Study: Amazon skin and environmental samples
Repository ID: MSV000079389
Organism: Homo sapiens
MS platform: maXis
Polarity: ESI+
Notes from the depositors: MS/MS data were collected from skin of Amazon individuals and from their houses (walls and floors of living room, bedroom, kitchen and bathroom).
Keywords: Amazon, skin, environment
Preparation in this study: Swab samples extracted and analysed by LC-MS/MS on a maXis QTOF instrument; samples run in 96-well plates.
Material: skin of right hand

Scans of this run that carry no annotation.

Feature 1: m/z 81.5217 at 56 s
79.019 100

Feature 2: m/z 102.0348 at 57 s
79.018 100
88.022 88

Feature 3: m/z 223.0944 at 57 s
223.097 100
141.959 51
206.149 35
162.107 34
207.129 34
121.105 31
206.044 31
113.063 30
192.078 30
149.028 29
203.056 28
221.141 28
201.021 27
167.057 25
182.051 25
183.107 25
95.085 25
97.972 25
164.924 24
198.932 24
126.066 23
137.064 23
153.074 23
196.930 23
178.026 20
175.044 18
167.103 16
221.191 12

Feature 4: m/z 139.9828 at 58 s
139.983 100
98.959 45
79.077 35
95.089 32
80.951 31
82.027 30
95.048 27
126.963 25
121.044 22
97.064 21
116.962 19
123.080 19
138.050 10

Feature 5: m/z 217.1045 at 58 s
217.106 100
89.063 22
199.134 22
176.076 21
154.964 19
211.958 19
129.050 18
164.075 17
97.065 16
181.083 15
200.075 15
178.021 15
140.073 13
121.103 13
155.110 13
175.099 12
199.940 12
215.250 11
199.033 9
194.940 7
158.921 3

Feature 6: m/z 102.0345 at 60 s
79.020 100
97.029 62
88.025 48
91.031 44

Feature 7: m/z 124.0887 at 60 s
124.087 100
91.029 83
99.023 53
81.019 52
101.033 49
79.054 46
115.046 39
82.015 32

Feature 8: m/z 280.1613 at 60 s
149.024 100
207.101 19
238.080 16
240.038 16
206.095 15
122.074 15
253.069 14
109.066 13
227.132 13
107.088 13
263.161 13
181.073 12
139.143 12
101.063 12
81.071 11
254.060 11
211.071 10
225.045 10
259.113 10
145.098 10
205.085 10
91.052 10
207.170 10
191.013 9
263.119 9
247.177 9
223.099 9
274.912 9

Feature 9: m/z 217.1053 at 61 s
217.104 100
183.102 39
186.083 27
143.003 24
207.092 24
174.952 24
176.032 23
152.096 22
159.089 22
125.988 22
184.117 22
173.074 20
201.075 20
176.928 19
113.963 18
116.063 18
143.087 18
141.082 17
177.022 17
86.061 16
174.085 16
205.055 16
199.157 16
154.993 15
111.043 15
201.125 15
188.210 14
180.950 13

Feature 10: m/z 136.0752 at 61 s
136.074 100
113.019 22
91.039 21
100.991 17
112.032 16
124.881 8
91.052 3

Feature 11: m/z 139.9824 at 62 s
139.983 100
82.027 45
120.976 35
83.087 33
116.967 32
117.966 31
88.023 29
123.084 28
126.969 27
97.066 26
112.038 26
116.982 25
98.954 23
123.117 23

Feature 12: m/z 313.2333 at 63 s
313.233 100
267.136 76
288.039 71
227.129 59
85.099 52
286.079 48
150.027 47
175.112 47
296.922 43
231.010 43
251.168 43
153.025 40
217.977 40
293.173 39
311.270 39
251.124 38
99.116 37
127.079 37
254.139 36
295.185 35
299.869 34
194.998 33
138.041 32
149.135 30
296.029 30
206.984 29
183.206 23
211.175 15
